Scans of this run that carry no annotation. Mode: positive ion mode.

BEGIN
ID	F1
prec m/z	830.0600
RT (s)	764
m/z	Intensity
71.055	76
89.061	42
133.085	34
133.093	42
158.100	49
167.181	65
232.129	39
289.034	68
299.206	36
353.216	36
417.284	60
419.238	127
427.305	50
497.315	42
511.177	36
568.031	37
645.070	50
715.523	36
733.741	63
739.139	49
767.968	39
788.012	42
789.448	50
796.518	695
797.012	348
797.515	91
808.004	41
830.071	999
END

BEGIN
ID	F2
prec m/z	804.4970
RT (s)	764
m/z	Intensity
89.061	5
111.120	5
253.290	5
332.704	5
360.121	7
385.376	6
415.309	6
462.217	7
470.490	6
731.578	6
748.150	7
775.484	10
781.829	5
782.167	6
787.393	14
804.501	999
END

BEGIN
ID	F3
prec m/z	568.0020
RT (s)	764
m/z	Intensity
133.090	716
249.136	678
396.674	959
442.084	857
562.432	999
END

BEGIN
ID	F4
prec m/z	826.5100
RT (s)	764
m/z	Intensity
309.201	6
415.053	7
441.269	8
553.685	5
657.975	5
679.408	7
797.011	14
812.283	7
826.513	999
END

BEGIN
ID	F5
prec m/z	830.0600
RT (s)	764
m/z	Intensity
89.057	24
133.097	21
177.114	25
188.103	83
193.105	20
219.165	21
232.125	40
336.263	57
342.349	21
349.225	21
355.068	21
398.366	25
400.322	44
457.677	26
494.315	27
498.896	36
503.105	22
647.532	21
741.653	22
745.271	22
745.487	30
796.507	369
796.543	90
797.007	427
797.511	100
814.000	21
815.815	32
830.066	999
END

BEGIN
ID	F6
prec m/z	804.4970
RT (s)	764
m/z	Intensity
161.119	8
177.113	7
221.143	9
233.166	6
302.215	6
371.119	8
425.224	8
471.172	5
702.194	8
742.006	8
775.996	11
787.520	6
804.502	999
END

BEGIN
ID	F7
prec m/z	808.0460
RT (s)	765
m/z	Intensity
71.090	44
113.060	30
134.092	41
169.197	37
199.124	41
254.145	82
265.158	34
287.148	35
357.129	31
499.306	103
501.189	120
513.362	58
539.004	32
543.386	79
581.110	34
674.119	48
683.424	35
690.364	48
750.497	32
766.528	37
774.499	578
774.919	56
774.997	404
775.517	118
776.032	61
785.525	97
786.044	95
808.053	999
END

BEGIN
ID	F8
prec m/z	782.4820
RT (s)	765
m/z	Intensity
127.149	6
173.123	7
177.115	6
185.120	7
217.049	8
221.142	6
238.165	7
309.176	8
385.368	9
524.663	7
648.834	5
710.856	5
714.487	9
721.769	5
753.001	5
753.476	6
753.992	6
764.521	6
768.238	8
782.487	999
END

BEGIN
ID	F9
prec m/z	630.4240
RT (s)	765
m/z	Intensity
59.049	294
98.102	316
117.093	206
124.052	265
136.946	206
157.102	698
179.142	228
239.151	272
279.174	191
383.898	221
424.301	324
447.295	526
470.334	184
473.362	287
545.368	390
548.345	191
549.757	228
563.396	368
568.483	184
589.395	331
590.313	242
597.401	191
605.457	294
612.402	390
616.709	301
619.393	324
630.425	999
END

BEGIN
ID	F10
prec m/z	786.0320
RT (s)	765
m/z	Intensity
133.089	91
144.075	80
145.127	66
166.086	67
188.108	94
189.103	52
201.113	103
210.111	56
232.133	70
276.149	76
314.762	344
336.253	52
336.267	74
378.708	64
380.277	58
385.379	56
397.295	70
471.341	78
504.463	105
543.388	78
644.383	70
656.075	74
702.196	76
715.455	54
752.494	423
752.988	456
753.490	87
786.034	999
END

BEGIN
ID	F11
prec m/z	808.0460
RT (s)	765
m/z	Intensity
83.085	24
166.093	65
188.095	27
188.104	33
209.127	24
211.125	28
254.141	25
255.145	49
296.205	35
314.234	46
314.256	41
358.785	70
428.662	26
568.021	35
579.382	26
591.307	33
595.397	25
650.506	37
703.432	26
723.476	37
763.325	28
774.497	447
774.526	126
775.003	361
775.500	80
797.458	28
800.502	33
808.055	999
END

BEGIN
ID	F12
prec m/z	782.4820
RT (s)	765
m/z	Intensity
89.063	5
133.090	13
418.317	7
600.593	10
752.513	9
753.002	17
753.486	8
753.994	6
782.487	999
END

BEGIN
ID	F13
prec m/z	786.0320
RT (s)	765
m/z	Intensity
113.138	43
188.104	172
188.111	158
214.138	51
232.127	64
233.175	60
276.166	154
279.177	41
299.207	51
301.158	58
325.210	41
331.184	99
331.210	70
377.216	101
462.492	50
471.327	112
478.410	43
519.335	50
595.327	55
680.353	58
707.786	117
744.923	48
744.998	121
751.505	50
752.487	999
752.987	623
753.489	265
786.036	848
END

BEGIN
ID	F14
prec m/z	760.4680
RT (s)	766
m/z	Intensity
85.110	6
117.091	5
131.069	6
133.085	7
155.100	8
159.141	6
173.124	9
221.136	6
270.186	7
385.371	8
386.288	6
399.791	11
424.315	8
538.681	9
556.261	12
687.939	7
730.472	9
730.958	6
730.972	18
760.474	999
END

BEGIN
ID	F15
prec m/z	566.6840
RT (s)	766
m/z	Intensity
155.070	262
156.139	274
165.166	250
188.102	321
189.158	309
288.129	274
327.137	345
410.102	464
439.447	357
479.772	619
506.381	285
520.341	297
525.385	345
526.988	274
529.303	678
538.683	285
539.010	428
539.358	999
557.306	297
END

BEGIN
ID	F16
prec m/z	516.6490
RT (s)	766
m/z	Intensity
127.070	296
166.087	579
294.947	395
295.163	654
307.119	999
363.170	900
364.179	506
364.201	579
375.209	345
389.245	271
420.227	296
420.259	469
428.170	271
432.366	777
447.277	296
455.389	333
469.549	284
481.359	271
507.359	419
516.654	703
END

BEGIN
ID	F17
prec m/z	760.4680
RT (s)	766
m/z	Intensity
117.092	8
133.089	10
133.100	5
146.094	5
177.109	7
241.178	8
251.169	11
432.287	7
704.106	6
705.447	6
730.482	14
730.968	8
731.473	15
760.474	999
END

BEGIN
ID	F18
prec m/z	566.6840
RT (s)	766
m/z	Intensity
100.080	796
113.063	468
131.109	437
141.128	406
155.113	453
171.148	328
249.042	359
259.129	375
283.281	359
294.278	422
311.317	390
320.705	422
383.275	422
394.285	437
395.298	640
397.294	343
435.121	390
443.799	328
463.001	343
475.400	546
477.359	359
488.748	312
489.247	422
495.156	343
526.305	375
526.401	999
537.387	328
548.313	328
END

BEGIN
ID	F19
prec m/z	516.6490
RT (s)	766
m/z	Intensity
109.100	88
115.069	99
188.112	156
211.108	88
221.143	150
239.142	116
239.239	88
251.145	88
255.055	116
261.051	88
287.137	150
295.167	224
307.115	334
307.129	116
317.122	309
318.111	258
319.155	95
357.217	99
363.175	999
364.186	85
394.441	105
396.278	88
440.293	105
471.397	360
475.321	133
476.372	133
500.454	122
505.334	92
END

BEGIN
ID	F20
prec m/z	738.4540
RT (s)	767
m/z	Intensity
89.060	7
117.094	9
133.084	7
133.089	14
133.099	8
177.112	12
199.122	5
208.137	6
221.147	14
243.158	13
297.316	7
398.267	5
708.453	9
708.961	20
709.952	6
738.461	999
END

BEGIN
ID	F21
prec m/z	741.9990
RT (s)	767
m/z	Intensity
134.096	179
144.077	240
166.092	230
188.103	183
188.144	127
192.005	146
198.039	136
198.105	197
211.118	132
212.256	348
253.290	127
254.140	174
322.904	160
375.215	132
377.227	207
423.248	188
457.315	315
474.309	174
479.566	127
551.745	155
693.461	136
708.450	999
708.978	409
709.448	135
709.468	284
709.500	136
719.440	146
742.002	568
END

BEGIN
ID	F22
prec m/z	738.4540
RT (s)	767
m/z	Intensity
89.062	9
133.082	7
133.088	8
155.098	6
155.183	5
177.117	6
213.117	6
231.262	6
249.161	7
341.360	8
353.218	6
401.350	7
490.820	6
708.451	9
708.955	6
709.458	15
719.129	15
738.461	999
END

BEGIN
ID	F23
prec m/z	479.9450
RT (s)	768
m/z	Intensity
93.074	528
107.965	257
118.093	257
133.086	300
133.092	295
135.117	371
156.056	628
157.061	314
159.003	257
205.162	300
207.015	257
212.264	371
228.109	257
277.177	257
283.240	685
301.146	999
308.133	285
317.144	285
319.184	485
362.156	300
368.137	371
384.429	485
401.350	342
413.270	342
421.236	328
421.319	400
423.158	271
461.298	342
END

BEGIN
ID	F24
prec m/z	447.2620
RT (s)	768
m/z	Intensity
83.089	203
133.106	67
148.128	139
176.041	54
187.039	54
195.047	97
199.107	51
207.036	146
211.110	999
211.121	553
212.109	226
212.125	123
225.125	64
239.232	51
242.119	62
244.935	46
281.192	351
282.194	149
288.144	54
329.152	49
355.120	49
407.137	62
407.173	62
411.124	56
430.356	49
END

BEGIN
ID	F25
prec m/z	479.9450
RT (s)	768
m/z	Intensity
89.064	422
96.931	422
109.064	400
155.097	533
183.068	511
205.042	688
206.042	466
223.205	422
251.211	444
277.209	511
301.120	599
301.139	888
318.177	733
319.156	466
319.170	833
320.140	533
351.238	710
351.419	466
357.180	843
393.238	999
397.418	466
409.291	577
415.380	488
435.332	422
439.300	488
439.312	572
440.328	444
445.398	555
END

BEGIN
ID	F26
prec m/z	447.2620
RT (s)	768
m/z	Intensity
83.082	51
89.059	64
90.973	48
107.091	80
118.972	48
120.001	48
135.115	51
158.020	51
165.162	48
175.081	114
193.048	48
211.117	999
212.118	64
219.122	58
225.133	74
226.125	51
235.165	66
281.176	105
281.193	639
281.212	141
282.198	61
291.311	162
307.126	53
320.305	56
359.435	58
381.243	74
402.246	53
447.258	56
END

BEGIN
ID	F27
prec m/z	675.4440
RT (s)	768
m/z	Intensity
89.064	160
122.070	147
133.086	999
144.079	220
166.087	214
171.122	110
177.115	164
188.102	227
188.115	130
210.116	167
221.140	147
232.127	206
232.136	110
265.186	287
341.347	104
358.168	127
375.192	184
375.218	110
413.249	110
479.267	174
485.319	107
587.429	197
594.370	117
635.355	227
642.420	287
675.453	500
END

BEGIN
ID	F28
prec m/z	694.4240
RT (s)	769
m/z	Intensity
89.061	333
133.088	999
133.096	320
177.111	638
664.435	706
664.934	935
665.440	379
END

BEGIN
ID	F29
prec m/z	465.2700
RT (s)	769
m/z	Intensity
122.956	523
164.029	333
217.189	285
287.140	365
289.096	713
294.344	539
329.203	476
360.351	317
366.328	412
371.665	381
383.283	618
388.861	333
424.217	333
425.209	999
425.233	285
425.327	333
436.211	317
438.308	301
455.972	317
END

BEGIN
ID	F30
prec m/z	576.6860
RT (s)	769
m/z	Intensity
119.084	470
153.858	411
199.141	686
233.181	960
255.238	490
265.018	549
277.224	647
278.246	490
280.179	470
289.210	549
292.113	529
295.190	411
309.318	411
336.321	451
390.293	509
422.852	588
478.080	411
498.730	470
535.328	451
536.380	411
537.381	999
END

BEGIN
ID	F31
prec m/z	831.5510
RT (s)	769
m/z	Intensity
221.085	11
225.929	9
281.045	28
281.060	26
296.114	10
315.292	11
355.076	104
355.100	40
356.074	22
503.119	18
504.122	13
518.509	16
529.272	11
573.340	10
596.759	10
622.432	10
631.590	10
664.429	16
665.456	14
669.397	12
686.940	10
687.460	33
694.432	11
787.526	16
788.430	12
802.450	9
816.314	11
831.554	999
END

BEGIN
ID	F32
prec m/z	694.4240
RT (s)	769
m/z	Intensity
89.062	564
133.081	324
133.087	999
177.111	299
664.444	268
664.467	367
664.942	711
665.436	953
END

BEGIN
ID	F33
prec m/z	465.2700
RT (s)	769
m/z	Intensity
133.082	125
160.013	160
200.200	146
206.134	326
211.115	146
227.053	173
236.165	139
249.050	125
257.163	146
311.270	125
324.695	125
330.331	125
341.277	132
343.211	139
423.261	125
424.226	999
425.281	125
447.223	201
END

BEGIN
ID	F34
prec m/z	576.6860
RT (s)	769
m/z	Intensity
100.116	360
141.073	479
150.135	400
177.111	419
182.129	999
215.173	459
223.117	899
266.158	419
327.680	440
346.207	500
379.199	699
418.315	459
424.224	599
429.054	419
430.300	400
447.294	879
505.318	400
517.281	419
532.363	500
532.384	400
535.362	400
535.384	479
573.161	400
END

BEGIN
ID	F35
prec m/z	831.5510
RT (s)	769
m/z	Intensity
108.061	15
281.049	30
291.723	13
296.112	12
309.066	13
341.023	14
355.075	107
356.063	9
365.317	9
416.058	11
429.097	70
503.110	13
588.351	10
607.924	32
620.416	28
621.377	10
645.445	9
664.435	24
671.251	9
686.430	16
686.941	21
686.962	18
689.439	9
689.915	10
711.273	12
789.670	10
823.852	15
831.552	999
END

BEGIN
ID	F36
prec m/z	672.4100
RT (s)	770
m/z	Intensity
89.063	474
117.091	421
133.086	999
177.114	607
199.126	335
221.136	290
473.442	245
642.422	337
642.922	787
643.419	754
END

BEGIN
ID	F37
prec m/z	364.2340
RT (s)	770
m/z	Intensity
83.086	20
153.129	37
198.095	26
201.117	26
212.109	42
213.125	25
282.186	999
283.182	46
283.195	102
305.082	27
347.775	27
END

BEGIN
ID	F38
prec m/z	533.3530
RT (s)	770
m/z	Intensity
157.124	25
178.159	25
196.167	56
196.176	27
197.177	38
227.085	62
228.107	25
240.094	147
241.095	35
253.096	87
269.089	25
283.159	27
295.160	27
297.163	34
309.122	30
309.171	52
335.180	77
362.884	38
403.236	25
433.288	147
451.297	999
452.291	100
452.310	104
475.078	27
515.361	74
515.393	49
516.375	67
533.355	292
END

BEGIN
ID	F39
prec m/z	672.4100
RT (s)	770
m/z	Intensity
89.059	444
133.083	744
133.093	851
177.116	752
642.426	639
642.926	999
643.431	848
643.927	455
END

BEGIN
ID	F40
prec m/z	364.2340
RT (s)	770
m/z	Intensity
169.106	28
212.117	42
282.187	999
283.185	55
283.196	96
END

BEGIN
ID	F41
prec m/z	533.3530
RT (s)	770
m/z	Intensity
83.084	26
107.084	21
117.049	20
151.069	41
196.147	32
196.167	107
213.193	33
243.082	31
253.108	30
267.124	22
270.969	21
297.160	30
307.033	22
309.160	22
333.175	29
334.996	22
347.033	21
363.180	30
377.216	34
433.278	66
450.286	22
451.300	999
452.285	89
452.305	268
488.251	21
488.411	21
515.366	102
516.479	22
END

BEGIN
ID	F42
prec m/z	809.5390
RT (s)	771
m/z	Intensity
233.176	7
235.170	12
352.269	8
394.125	9
416.260	10
477.969	7
528.297	10
531.453	7
550.688	27
569.927	9
610.363	12
620.398	8
620.919	23
622.716	7
642.915	14
643.424	8
650.393	22
664.418	16
664.442	13
672.391	8
688.935	18
723.543	7
747.922	7
749.639	7
751.506	7
755.385	9
803.839	14
809.544	999
END

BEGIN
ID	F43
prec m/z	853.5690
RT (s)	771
m/z	Intensity
115.071	9
127.147	12
219.116	9
275.204	21
295.169	12
309.180	9
407.293	9
492.306	33
612.484	13
620.421	12
620.916	18
642.417	22
642.450	9
642.935	17
643.408	9
643.425	12
653.402	10
654.405	10
680.401	12
684.932	14
795.056	16
808.860	10
810.522	10
811.041	15
835.255	10
836.507	11
837.442	10
853.563	999
END

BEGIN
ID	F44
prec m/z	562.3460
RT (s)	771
m/z	Intensity
87.082	339
100.111	358
107.091	585
124.079	509
175.091	471
199.126	339
217.047	415
277.736	999
287.207	377
292.227	716
321.995	471
362.302	471
391.103	452
431.163	339
434.866	396
439.793	377
477.346	490
486.293	377
494.294	471
500.523	509
521.349	358
526.332	377
527.346	396
544.395	396
547.080	339
END

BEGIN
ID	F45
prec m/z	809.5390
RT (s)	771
m/z	Intensity
115.070	6
117.096	5
133.088	7
175.138	18
355.722	6
492.795	6
536.365	11
620.427	9
620.912	9
621.402	13
621.429	9
642.422	20
642.921	7
643.428	14
643.924	6
664.435	6
714.591	6
750.439	6
752.186	10
764.252	8
768.477	17
769.434	6
769.850	6
788.394	6
792.498	6
792.671	6
801.880	8
809.541	999
END

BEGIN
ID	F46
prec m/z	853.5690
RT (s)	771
m/z	Intensity
113.063	29
228.202	23
309.168	18
344.422	19
443.224	15
467.309	19
592.610	24
611.483	25
620.417	55
620.896	17
631.399	28
642.437	24
642.919	56
643.415	41
648.576	19
650.410	15
650.900	19
665.420	24
670.446	17
681.298	22
686.439	31
727.787	19
765.021	17
767.979	21
791.078	25
809.525	15
809.635	25
853.579	999
END

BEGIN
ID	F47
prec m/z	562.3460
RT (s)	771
m/z	Intensity
69.073	363
71.085	260
73.028	493
95.082	272
107.092	350
115.080	311
133.091	350
147.108	285
177.112	311
183.071	324
185.112	272
211.144	285
219.167	260
219.178	934
277.248	260
331.225	272
439.794	324
439.810	394
451.123	999
474.316	415
502.486	260
504.311	298
516.406	260
521.035	415
543.447	324
END

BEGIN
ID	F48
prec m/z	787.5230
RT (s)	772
m/z	Intensity
59.054	9
118.093	9
165.104	7
175.139	13
215.153	9
233.167	9
271.260	8
293.231	16
365.768	8
565.368	8
569.437	17
578.783	11
590.915	12
620.417	18
620.904	17
622.911	10
642.415	28
642.443	13
642.930	8
664.947	9
728.610	8
729.461	9
729.489	9
738.488	38
741.564	8
766.127	11
770.492	9
787.527	999
END

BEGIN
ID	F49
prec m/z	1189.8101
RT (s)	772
m/z	Intensity
598.401	999
620.427	955
642.431	380
721.866	389
808.219	292
842.214	433
971.498	371
1001.084	362
1045.039	380
1105.441	362
END

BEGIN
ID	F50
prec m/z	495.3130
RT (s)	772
m/z	Intensity
89.060	316
95.085	333
98.981	350
116.989	300
122.105	516
133.091	889
142.126	400
174.088	300
239.135	300
283.096	333
285.180	549
294.204	366
295.198	616
296.200	333
320.146	316
321.274	350
352.255	416
366.334	433
380.245	366
415.337	999
417.656	416
437.073	350
439.133	300
441.417	832
459.375	300
459.421	316
474.003	350
END

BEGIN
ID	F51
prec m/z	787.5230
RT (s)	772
m/z	Intensity
99.127	19
210.142	6
296.132	6
305.190	7
325.178	9
434.039	6
458.453	6
467.296	6
516.172	10
554.375	14
576.788	7
576.880	6
584.860	10
592.280	7
598.392	13
598.896	11
606.370	7
620.423	13
621.413	8
643.440	10
645.366	9
690.232	8
705.941	6
745.804	6
746.460	9
770.557	7
776.598	8
787.530	999
END

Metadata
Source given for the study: cover crops
Preparation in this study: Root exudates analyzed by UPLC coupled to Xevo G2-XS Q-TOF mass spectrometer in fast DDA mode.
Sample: material: root exudate
Title: CoverCrop RootExudates LCMS/MS DDA
Repository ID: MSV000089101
